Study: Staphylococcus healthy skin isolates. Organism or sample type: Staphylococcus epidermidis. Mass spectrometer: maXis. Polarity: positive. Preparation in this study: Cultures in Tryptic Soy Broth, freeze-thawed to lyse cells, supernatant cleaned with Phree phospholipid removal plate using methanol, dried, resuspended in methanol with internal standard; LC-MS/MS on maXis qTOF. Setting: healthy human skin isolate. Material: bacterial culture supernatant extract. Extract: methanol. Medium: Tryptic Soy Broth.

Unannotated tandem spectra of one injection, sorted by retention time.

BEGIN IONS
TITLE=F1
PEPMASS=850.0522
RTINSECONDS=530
155.985 9
197.990 10
219.175 13
220.182 12
227.932 15
228.914 10
233.133 9
264.935 9
276.969 14
281.059 16
299.882 12
319.938 13
421.312 10
431.933 9
441.287 17
445.108 11
451.947 15
475.246 8
502.019 9
543.930 13
563.956 10
592.086 9
601.508 16
655.977 10
675.980 13
693.987 12
696.029 12
696.900 9
806.830 13
807.878 18
807.945 26
808.006 100
808.860 11
809.004 65
845.612 13
850.049 59
END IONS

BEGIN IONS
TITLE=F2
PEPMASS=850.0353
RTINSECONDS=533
212.928 22
223.064 18
245.931 16
252.157 11
262.170 13
299.913 9
318.847 16
319.221 14
319.270 20
319.936 24
320.140 13
370.962 15
411.927 13
427.153 10
429.014 17
432.999 10
446.120 9
519.305 9
563.980 15
583.966 11
635.940 10
652.301 10
675.501 10
675.990 41
681.292 15
682.823 12
695.994 11
702.714 16
713.419 10
745.475 16
783.570 10
807.764 9
808.006 100
808.051 43
809.005 30
850.037 45
END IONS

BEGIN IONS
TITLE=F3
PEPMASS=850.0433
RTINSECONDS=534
94.063 10
101.099 9
141.063 7
227.921 9
228.905 9
234.945 14
243.077 9
257.864 8
261.986 7
266.917 10
270.920 9
299.930 11
300.059 8
302.926 8
316.905 10
335.365 8
337.943 14
347.976 13
359.042 13
391.897 9
411.222 11
421.279 8
431.947 7
451.935 7
471.944 7
541.331 7
543.951 11
559.532 7
635.314 13
676.024 9
676.984 7
678.426 8
679.472 11
808.005 100
809.014 25
850.031 22
END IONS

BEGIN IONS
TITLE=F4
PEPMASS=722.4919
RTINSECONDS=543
306.031 7
327.073 28
328.082 7
370.807 5
383.071 10
383.134 47
383.740 6
384.141 15
385.113 6
386.978 7
438.726 6
439.204 42
440.205 8
441.205 7
443.305 6
494.225 7
495.260 65
496.263 23
497.269 21
551.236 6
551.289 20
551.327 64
552.329 24
553.331 9
607.392 69
608.396 23
609.348 7
663.304 6
663.455 100
664.360 5
664.455 53
665.450 27
666.699 6
685.363 6
685.436 34
722.494 9
END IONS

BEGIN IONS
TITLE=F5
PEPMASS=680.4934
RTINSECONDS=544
111.043 12
117.091 9
165.122 9
175.132 8
239.166 12
257.184 9
277.212 23
292.216 8
327.073 60
383.064 9
383.101 8
383.143 33
385.152 8
395.229 9
439.191 43
440.227 10
495.272 50
496.259 21
497.266 9
497.304 8
551.163 10
551.257 12
551.324 31
552.328 39
553.353 8
597.928 16
607.329 20
607.394 54
608.289 10
608.404 15
663.336 22
663.448 100
664.466 38
665.462 30
677.427 13
678.376 8
END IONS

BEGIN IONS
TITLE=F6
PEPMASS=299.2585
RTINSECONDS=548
127.148 100
208.206 97
END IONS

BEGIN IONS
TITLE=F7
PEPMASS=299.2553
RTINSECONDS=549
133.061 11
264.104 14
281.171 16
299.253 100
END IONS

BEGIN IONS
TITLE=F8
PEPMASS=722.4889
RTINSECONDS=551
93.072 6
111.031 8
118.085 7
251.051 10
266.106 9
278.018 8
301.051 5
307.104 7
327.074 11
330.083 6
361.936 5
383.071 7
383.129 15
410.237 6
428.285 6
439.187 28
439.212 31
440.162 7
440.207 25
495.264 65
496.271 15
551.164 6
551.320 29
552.322 13
607.300 7
607.376 26
608.399 16
635.197 8
663.344 11
663.444 100
664.450 71
665.437 19
666.464 8
666.865 6
685.438 24
686.517 6
END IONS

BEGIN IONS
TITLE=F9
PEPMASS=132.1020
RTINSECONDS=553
86.096 26
132.101 100
END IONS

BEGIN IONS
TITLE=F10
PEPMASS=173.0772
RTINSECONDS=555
128.108 32
173.079 100
END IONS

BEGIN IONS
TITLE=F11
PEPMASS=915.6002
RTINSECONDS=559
188.939 3
189.056 4
197.140 3
241.879 3
257.137 5
261.124 4
299.251 7
300.265 4
301.269 3
327.287 7
328.293 3
334.928 4
347.094 7
365.114 3
409.026 5
415.387 3
483.292 3
491.040 3
552.495 4
553.488 3
555.346 3
570.517 5
589.306 3
617.319 4
645.333 24
646.232 3
646.343 7
673.388 10
674.374 7
718.504 3
747.578 4
857.429 3
896.766 3
911.581 3
912.868 3
915.597 100
END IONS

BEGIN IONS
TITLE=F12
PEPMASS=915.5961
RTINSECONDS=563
117.087 2
207.124 2
269.243 2
271.272 2
285.233 3
286.243 2
325.125 2
341.293 2
342.298 4
343.307 2
347.085 3
365.123 4
405.102 2
405.139 5
469.238 2
490.270 2
551.484 2
552.536 2
553.519 2
617.316 2
631.334 12
631.375 4
632.325 7
633.319 3
645.341 5
649.128 2
679.477 3
686.424 2
687.391 5
688.287 3
688.395 5
753.499 3
791.523 2
894.615 2
911.654 4
915.597 100
END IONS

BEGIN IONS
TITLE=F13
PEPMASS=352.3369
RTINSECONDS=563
77.039 4
111.118 6
119.088 5
145.106 8
207.180 4
329.274 6
329.322 98
330.320 20
352.339 100
END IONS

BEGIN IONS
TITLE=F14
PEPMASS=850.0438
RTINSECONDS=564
87.037 8
225.931 10
228.915 12
232.937 7
238.969 11
258.253 9
284.992 8
312.022 8
317.944 8
355.073 30
357.032 12
358.067 16
359.941 11
372.094 20
373.081 12
411.918 10
428.983 12
430.084 9
431.060 9
449.277 7
458.404 10
469.924 9
520.046 8
523.963 9
543.969 17
577.118 13
593.549 7
669.508 7
675.948 8
675.993 9
676.951 7
807.892 9
807.998 100
808.932 10
809.019 14
850.046 27
END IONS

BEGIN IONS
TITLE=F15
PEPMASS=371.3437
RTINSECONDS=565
85.052 6
101.078 5
133.099 4
148.118 5
234.116 5
236.846 1
249.261 4
253.236 1
255.125 3
259.164 2
291.283 4
295.147 3
300.296 3
353.742 2
369.069 4
369.186 3
369.250 4
371.345 100
END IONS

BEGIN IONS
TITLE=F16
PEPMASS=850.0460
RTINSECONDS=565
173.989 6
224.069 4
227.908 5
236.964 7
255.126 4
269.947 4
299.933 4
313.283 6
317.935 5
319.939 8
324.903 5
356.080 4
358.913 5
360.042 4
368.003 5
411.938 5
451.967 8
462.985 7
524.252 4
551.998 6
554.988 5
561.936 5
563.982 5
584.000 5
627.824 5
655.977 5
656.019 9
675.988 22
693.941 5
695.984 5
807.818 10
807.899 6
808.009 100
808.976 18
810.032 6
846.732 5
END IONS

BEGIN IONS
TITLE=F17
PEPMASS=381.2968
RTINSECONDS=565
252.100 17
255.134 17
260.168 20
379.321 23
381.302 100
END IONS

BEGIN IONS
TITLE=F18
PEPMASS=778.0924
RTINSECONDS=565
157.113 11
175.990 10
181.054 9
236.939 11
237.941 11
247.930 13
257.194 8
285.016 10
287.123 12
297.938 8
299.067 8
307.973 8
313.231 8
317.929 12
331.186 10
429.958 10
439.997 12
448.126 11
479.997 13
500.013 7
503.093 9
521.148 11
523.398 9
547.368 8
561.962 7
574.899 8
685.500 8
693.843 7
693.994 100
694.978 12
695.994 17
736.035 48
745.613 9
759.454 8
761.452 12
775.567 12
END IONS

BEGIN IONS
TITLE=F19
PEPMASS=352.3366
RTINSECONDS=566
329.322 100
330.323 27
331.324 5
352.337 93
END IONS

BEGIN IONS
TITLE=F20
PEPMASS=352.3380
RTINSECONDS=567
85.102 5
93.016 5
111.117 7
118.068 4
119.077 4
124.939 4
125.011 4
125.129 5
140.960 6
141.107 4
145.102 6
169.046 5
175.145 4
217.200 4
245.223 5
259.255 6
260.238 4
329.322 100
330.324 25
336.098 4
347.345 6
352.337 91
END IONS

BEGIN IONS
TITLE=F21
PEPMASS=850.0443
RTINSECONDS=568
115.077 16
117.071 20
145.085 13
175.973 18
183.118 15
221.138 11
225.919 10
227.935 11
236.965 12
247.008 16
247.930 12
284.964 13
299.933 20
300.054 24
307.980 19
328.956 10
329.974 11
349.264 14
355.050 12
356.064 15
371.095 27
372.097 24
445.127 19
543.950 16
563.922 11
563.953 10
581.935 9
583.985 13
635.919 16
675.989 17
732.312 15
805.378 10
807.933 44
808.001 100
808.979 12
850.048 71
END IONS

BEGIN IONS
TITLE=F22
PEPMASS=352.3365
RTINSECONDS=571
98.101 44
102.075 29
112.118 27
140.051 27
181.866 32
189.165 40
249.230 20
273.249 29
291.201 26
293.038 22
329.325 100
329.968 10
330.321 26
331.270 31
333.085 21
352.332 100
END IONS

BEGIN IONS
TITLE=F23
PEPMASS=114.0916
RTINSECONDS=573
114.073 22
114.093 100
114.291 3
END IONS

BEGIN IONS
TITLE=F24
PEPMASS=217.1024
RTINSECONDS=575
151.929 22
215.129 27
217.105 100
END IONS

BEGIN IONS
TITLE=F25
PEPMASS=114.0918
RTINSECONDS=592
114.034 11
114.055 11
114.069 11
114.091 100
END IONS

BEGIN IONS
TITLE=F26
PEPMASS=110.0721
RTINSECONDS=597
90.950 37
97.010 100
END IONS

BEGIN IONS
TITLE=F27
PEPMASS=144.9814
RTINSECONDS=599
84.963 44
101.969 18
103.957 43
103.983 8
105.931 21
114.956 30
115.949 12
116.934 15
116.966 45
117.937 30
117.977 61
118.967 26
119.966 18
121.894 4
121.967 60
122.009 17
123.946 28
125.971 24
126.966 8
128.963 18
130.943 26
131.954 14
132.969 47
133.976 47
134.964 30
135.968 16
136.935 18
140.995 15
141.012 9
144.979 100
END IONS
